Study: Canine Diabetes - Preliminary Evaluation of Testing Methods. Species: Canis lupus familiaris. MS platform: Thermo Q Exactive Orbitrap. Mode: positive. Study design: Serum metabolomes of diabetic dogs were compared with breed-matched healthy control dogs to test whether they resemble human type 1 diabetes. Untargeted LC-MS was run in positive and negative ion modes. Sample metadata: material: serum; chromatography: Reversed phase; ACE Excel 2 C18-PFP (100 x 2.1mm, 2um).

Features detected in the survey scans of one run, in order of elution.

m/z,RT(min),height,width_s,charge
190.082,1.77,3.9e5,3,-
271.000,1.77,3.8e5,4,1
259.092,1.77,1.2e6,2,1
123.026,1.77,6.9e5,4,-
109.028,1.77,6.4e5,4,-
100.023,1.77,6.4e5,4,-
111.531,1.77,6.0e5,4,-
114.021,1.77,3.1e5,3,-
169.536,1.77,2.0e5,2,-
189.087,1.77,1.9e5,3,-
143.539,1.78,8.1e5,3,-
226.079,1.78,5.2e5,3,-
232.012,1.78,4.7e5,3,-
205.101,1.80,3.0e5,3,-
129.055,1.81,3.0e5,59,-
110.060,1.83,2.9e5,3,-
138.052,1.83,1.9e5,4,-
154.047,1.85,9.5e5,7,1
150.054,1.85,8.9e5,3,1
115.028,1.85,3.0e5,4,-
177.123,1.85,2.2e5,4,-
210.060,1.87,3.2e5,3,-
129.018,1.87,2.5e5,3,-
145.513,1.87,2.3e5,3,-
147.076,1.88,2.8e5,4,-
121.072,1.89,2.0e5,9,-
195.958,1.91,2.3e5,19,-
172.943,1.91,2.0e5,22,-
175.107,1.92,3.9e5,3,1
114.066,1.95,3.5e5,33,-
126.524,1.95,2.5e5,3,-
109.076,1.96,5.7e5,3,1
183.051,1.96,2.3e5,3,-
220.998,1.96,2.1e5,4,-
177.063,1.96,1.9e5,4,-
138.043,1.96,6.9e5,3,-
273.084,1.96,6.4e5,2,1
175.002,1.96,2.9e5,7,-
157.086,1.97,2.0e5,62,-
152.070,1.97,7.3e5,3,1
109.520,1.98,2.4e5,4,-
131.081,2.02,3.5e5,4,-
161.024,2.02,5.2e5,3,-
121.032,2.02,2.2e5,3,-
156.069,2.02,1.9e5,3,-
139.043,2.02,1.9e5,3,-
113.031,2.08,6.0e5,3,-
204.979,2.08,5.4e5,3,1
226.082,2.08,2.3e5,3,-
130.086,2.08,2.0e5,8,-
189.007,2.08,6.7e5,3,1
122.036,2.08,5.3e5,3,-
105.055,2.08,3.7e5,3,-
188.091,2.08,2.7e5,3,-
207.017,2.08,2.4e5,3,-
133.033,2.08,1.7e5,2,-
124.051,2.09,4.7e5,3,1
515.209,2.09,1.1e6,2,1
280.090,2.09,3.3e5,4,1
485.198,2.12,3.5e5,3,1
134.027,2.13,1.7e5,3,-
182.030,2.13,2.6e5,3,-
135.945,2.15,2.5e5,267,-
138.052,2.15,4.4e5,3,-
98.060,2.15,1.7e5,6,-
142.086,2.16,6.0e5,3,-
477.169,2.16,4.9e5,2,1
203.138,2.17,3.0e5,3,-
127.039,2.17,2.4e5,12,-
139.963,2.17,3.7e5,301,-
190.118,2.17,2.4e5,3,-
169.033,2.18,2.0e5,2,-
263.159,2.18,1.7e5,3,-
216.054,2.18,4.7e5,4,1
263.196,2.18,2.3e5,2,-
75.031,2.18,1.9e5,2,-
90.055,2.19,5.7e5,6,-
154.047,2.19,8.6e5,4,-
159.028,2.19,1.8e5,3,-
176.066,2.19,2.3e5,3,-
232.026,2.20,2.1e5,3,-
83.060,2.20,9.2e5,8,1
152.031,2.20,4.0e5,4,-
186.112,2.20,2.0e5,3,-
132.140,2.21,1.3e6,1,-
242.081,2.21,8.9e5,4,1
132.259,2.22,2.5e5,5,-
88.039,2.22,2.4e5,6,-
146.081,2.22,9.5e5,4,-
131.053,2.22,5.4e5,4,-
160.133,2.23,2.4e5,5,-
221.091,2.23,4.3e5,3,-
108.513,2.24,5.3e5,3,-
117.518,2.25,6.1e5,3,-
129.026,2.25,3.5e5,3,-
174.991,2.25,2.3e5,3,-
105.037,2.25,2.9e5,3,-
120.021,2.26,4.9e5,3,-
119.034,2.26,2.2e5,3,-
84.081,2.26,2.1e5,5,-
140.023,2.27,2.5e5,3,-
113.071,2.28,4.3e5,4,-
266.074,2.28,3.4e5,3,1
113.031,2.29,1.2e6,4,-
145.031,2.29,3.9e5,3,-
162.058,2.29,4.1e5,3,-
124.028,2.29,1.7e5,2,-
133.033,2.30,1.1e6,3,-
101.523,2.30,6.5e5,4,-
153.063,2.30,4.6e5,3,1
144.541,2.30,4.6e5,3,-
122.538,2.30,2.2e5,3,-
149.018,2.30,1.9e5,3,-
189.007,2.30,1.3e6,4,1
87.044,2.30,8.1e5,4,1
204.979,2.30,6.3e5,4,1
105.055,2.30,6.2e5,3,-
207.017,2.30,4.9e5,4,1
143.081,2.30,1.8e5,5,-
169.058,2.34,2.3e5,4,-
129.066,2.35,8.5e5,4,1
166.986,2.40,1.8e5,14,-
105.003,2.40,2.2e5,62,-
83.022,2.41,3.0e5,12,-
160.108,2.42,2.5e5,3,1
164.948,2.43,1.9e5,17,-
203.138,2.43,9.9e5,2,1
118.942,2.43,1.2e6,274,-
127.039,2.44,3.0e5,211,-
110.009,2.44,2.0e5,276,-
96.159,2.45,1.0e6,2,-
83.060,2.45,8.8e5,10,-
164.147,2.45,2.8e5,2,-
70.013,2.45,1.1e6,19,-
81.521,2.45,8.5e5,15,-
191.055,2.46,3.6e5,4,-
140.152,2.46,2.7e5,3,-
144.523,2.46,2.5e5,2,-
216.054,2.46,7.9e5,6,1
263.196,2.46,5.4e5,3,-
232.026,2.46,3.7e5,5,-
73.028,2.46,2.4e5,2,-
139.128,2.46,2.0e5,5,-
213.036,2.47,4.1e5,3,-
347.148,2.47,3.5e5,4,-
432.237,2.47,3.5e5,3,-
234.064,2.47,2.3e5,4,-
126.990,2.47,1.8e5,300,-
81.521,2.48,8.8e5,3,-
75.031,2.48,4.3e5,4,-
87.093,2.48,1.8e5,4,-
160.103,2.48,4.1e5,4,-
79.520,2.48,2.6e5,1,-
301.142,2.48,1.8e5,2,-
176.066,2.49,3.8e5,5,-
140.126,2.49,1.7e5,4,-
139.075,2.49,1.7e5,1,-
86.076,2.49,2.1e5,4,-
137.118,2.50,8.0e5,5,-
143.106,2.50,2.0e5,121,-
188.054,2.50,1.2e6,4,-
79.520,2.52,1.7e5,3,-
100.039,2.53,2.4e5,214,-
131.942,2.54,2.9e5,3,-
132.259,2.54,2.3e5,2,-
132.263,2.54,1.7e5,1,-
169.097,2.55,4.0e5,4,-
143.959,2.55,1.7e5,193,-
132.060,2.56,3.7e5,1,-
132.064,2.57,2.7e5,1,-
79.520,2.57,1.7e5,46,-
139.982,2.58,7.9e5,313,-
157.097,2.59,2.6e5,4,1
130.086,2.60,2.7e5,5,-
294.154,2.63,3.2e5,5,1
144.102,2.66,4.0e5,7,1
102.055,2.70,1.7e5,223,-
113.034,2.77,4.6e5,5,-
161.136,2.81,1.8e5,6,-
126.066,2.82,1.3e6,4,1
280.090,2.83,2.0e5,4,1
121.040,2.84,4.2e5,4,1
202.107,2.86,2.2e5,5,1
116.107,2.91,3.5e5,6,1
114.055,2.92,5.8e5,6,1
294.154,2.94,6.1e5,5,-
129.066,2.95,3.5e5,5,1
188.128,2.97,3.5e5,5,1
151.039,3.00,1.3e6,4,1
133.520,3.00,2.0e5,4,-
124.515,3.01,1.8e5,5,-
237.086,3.05,1.8e5,4,-
185.092,3.09,2.5e5,6,1
156.065,3.10,2.3e5,5,-
143.081,3.11,2.6e5,5,-
113.060,3.15,5.6e5,22,-
153.052,3.15,4.1e5,7,-
131.070,3.15,2.2e5,13,-
161.969,3.25,1.9e5,196,-
134.987,3.31,2.8e5,191,-
220.036,3.34,5.0e5,4,-
121.065,3.34,1.7e5,4,-
266.033,3.34,7.4e5,5,1
171.075,3.34,8.9e5,5,-
385.136,3.34,2.0e5,3,1
119.049,3.35,8.0e5,4,-
147.044,3.35,7.1e5,5,1
363.154,3.35,5.3e5,3,1
210.083,3.35,5.2e5,4,-
142.095,3.35,4.7e5,5,-
85.028,3.35,2.5e5,3,-
260.160,3.35,1.9e5,3,-
282.005,3.35,1.8e5,5,-
226.045,3.35,2.0e5,5,-
187.097,3.35,1.7e5,4,-
83.060,3.35,9.4e5,7,-
107.049,3.35,3.9e5,5,-
106.992,3.36,2.4e5,188,-
111.039,3.36,1.9e5,8,-
97.028,3.38,2.3e5,88,-
146.117,3.38,5.1e5,4,-
168.063,3.38,2.3e5,4,-
146.081,3.42,2.6e5,8,1
187.039,3.43,1.7e5,4,-
229.118,3.50,6.5e5,5,1
105.003,3.50,3.0e5,69,-
148.097,3.51,2.6e5,5,1
181.052,3.53,2.9e5,8,-
282.119,3.59,4.7e5,5,1
204.134,3.69,9.5e5,5,1
144.065,3.77,4.1e5,6,1
221.092,3.79,4.7e5,5,1
204.134,3.91,3.8e5,6,-
176.074,3.98,3.0e5,6,1
157.974,3.98,2.2e5,203,-
148.097,4.02,4.5e5,6,1
102.091,4.02,1.8e5,168,-
141.052,4.02,5.5e5,5,1
172.096,4.17,2.0e5,6,1
173.078,4.22,6.2e5,6,1
264.968,4.22,2.1e5,12,-
121.072,4.22,1.8e5,147,-
151.096,4.22,2.5e5,6,1
155.081,4.25,1.0e6,7,-
203.139,4.34,1.9e5,7,-
200.091,4.39,1.8e5,6,1
125.002,4.50,2.8e5,188,-
85.028,4.52,2.7e5,140,-
226.104,4.54,2.1e5,8,-
206.127,4.57,1.9e5,8,-
151.061,4.67,5.3e5,7,1
173.043,4.67,5.5e5,7,-
144.065,4.80,2.7e5,11,-
153.066,4.86,1.7e5,8,-
97.008,4.92,1.7e5,188,-
122.057,4.95,9.2e5,14,-
105.003,4.96,3.0e5,121,-
152.997,5.04,2.5e5,190,-
130.965,5.12,9.6e5,213,-
116.966,5.12,6.0e5,246,-
126.998,5.12,4.4e5,248,-
136.953,5.13,1.1e6,256,-
164.948,5.13,2.3e5,187,-
166.986,5.15,3.3e5,177,-
83.022,5.21,4.4e5,140,-
162.112,5.22,2.5e5,7,-
99.003,5.27,3.7e5,192,-
159.028,5.32,2.3e5,7,-
167.544,5.32,1.8e5,7,-
130.050,5.58,2.6e5,9,-
222.079,5.58,6.5e5,7,1
128.019,5.58,4.8e5,278,-
152.070,5.60,4.2e5,7,1
268.103,5.62,1.1e6,6,1
122.019,5.70,5.4e5,223,-
151.030,5.81,2.2e5,5,-
130.050,5.82,3.0e5,6,-
244.061,5.82,1.8e5,5,1
222.079,5.83,1.3e6,5,1
148.018,5.83,1.8e5,223,-
160.035,5.83,2.3e5,5,2
150.014,5.84,6.1e5,49,-
247.128,5.84,3.1e5,4,1
130.008,5.88,3.1e5,84,-
171.112,5.89,2.0e5,3,1
183.988,5.89,1.7e5,41,-
431.387,5.90,7.0e5,5,1
157.170,5.90,6.2e5,5,1
140.143,5.90,2.8e5,5,1
128.641,5.90,1.8e5,4,-
180.989,5.92,2.0e5,56,-
129.044,5.94,2.5e5,5,-
146.150,5.96,2.3e5,1,-
116.071,5.97,1.0e6,1,-
114.066,5.97,6.9e5,1,-
147.076,5.97,6.0e5,1,-
189.123,5.97,3.4e5,3,-
139.531,5.97,2.7e5,1,-
162.112,5.97,2.2e5,1,-
120.065,5.97,2.2e5,1,-
104.107,5.97,1.9e5,211,-
202.180,5.97,1.4e6,2,1
100.029,6.02,2.9e5,33,-
99.014,6.04,1.7e5,10,-
99.014,6.06,1.8e5,3,-
146.150,6.07,2.0e5,1,-
122.547,6.07,4.8e5,1,-
332.248,6.08,2.4e5,3,2
140.082,6.08,5.6e5,2,1
353.039,6.09,1.7e5,2,1
100.033,6.09,5.6e5,89,-
138.043,6.09,3.5e5,2,-
408.148,6.09,2.4e5,2,1
314.145,6.09,1.9e5,2,1
133.049,6.09,1.7e5,2,-
174.534,6.09,5.2e5,2,2
559.150,6.09,5.1e5,2,1
328.124,6.09,4.9e5,2,1
157.083,6.09,4.9e5,4,1
163.026,6.09,3.3e5,2,2
537.168,6.09,2.0e5,2,1
130.050,6.11,1.2e6,3,1
256.097,6.11,1.7e5,2,1
82.537,6.12,6.3e5,27,-
90.055,6.12,4.5e5,33,-
262.128,6.12,2.7e5,2,1
198.076,6.15,1.7e5,3,-
124.087,6.15,1.7e5,10,-
153.066,6.16,1.9e5,4,-
217.190,6.17,2.1e5,3,1
128.070,6.17,6.8e5,3,1
204.123,6.17,5.8e5,3,1
239.102,6.17,1.9e5,3,1
156.138,6.18,3.7e5,4,1
171.112,6.18,2.3e5,4,-
241.154,6.19,1.0e6,6,1
97.514,6.19,2.2e5,16,-
125.059,6.19,1.9e5,3,-
158.003,6.20,6.3e5,88,-
279.100,6.20,4.2e5,3,1
146.117,6.20,2.3e5,2,-
166.145,6.20,5.1e5,1,-
84.064,6.20,3.7e5,3,-
97.991,6.20,3.3e5,24,-
183.062,6.20,2.4e5,2,-
99.014,6.20,2.3e5,7,-
101.528,6.20,2.3e5,32,-
132.003,6.21,3.3e5,112,-
172.956,6.21,2.3e5,112,-
140.068,6.22,1.3e6,10,-
70.013,6.22,1.2e6,99,-
165.859,6.22,7.0e5,1,-
89.507,6.22,4.6e5,9,-
158.027,6.22,3.0e5,3,-
166.310,6.22,8.6e5,2,-
111.541,6.22,2.7e5,3,-
152.056,6.22,1.2e6,2,-
165.866,6.22,5.2e5,2,-
190.085,6.22,2.6e5,3,-
125.097,6.22,1.7e5,2,-
91.053,6.23,6.5e5,3,-
194.088,6.23,2.7e5,3,-
369.110,6.23,2.6e5,3,-
148.075,6.23,2.1e5,3,-
322.054,6.23,2.9e5,2,-
118.065,6.23,1.8e5,2,-
107.049,6.23,1.1e6,3,-
79.054,6.23,4.2e5,2,-
121.077,6.23,2.7e5,3,-
155.080,6.23,2.4e5,3,-
204.041,6.23,2.2e5,3,-
534.188,6.23,2.2e5,1,-
167.143,6.23,2.1e5,3,-
109.074,6.23,2.0e5,2,-
331.164,6.23,1.7e5,1,-
250.038,6.24,1.1e6,4,1
77.038,6.24,8.8e5,3,1
118.123,6.24,5.2e5,5,-
210.051,6.24,3.4e5,3,-
104.062,6.24,3.2e5,3,-
267.076,6.24,1.7e5,2,-
266.010,6.24,1.9e5,2,-
89.507,6.25,5.5e5,3,-
162.998,6.25,5.2e5,111,-
84.959,6.26,4.1e5,54,-
204.122,6.26,1.9e5,3,-
102.128,6.26,6.4e5,15,1
293.074,6.31,2.0e5,2,1
271.092,6.31,3.6e5,2,1
341.010,6.33,2.0e5,6,1
169.097,6.34,1.1e6,3,1
158.961,6.35,1.1e6,190,-
176.972,6.35,1.9e5,155,-
533.159,6.35,5.8e5,2,1
511.178,6.35,3.4e5,1,1
257.099,6.35,3.3e5,2,1
141.053,6.35,3.2e5,2,1
395.153,6.35,2.8e5,3,1
302.097,6.35,2.5e5,2,1
186.050,6.35,1.9e5,2,-
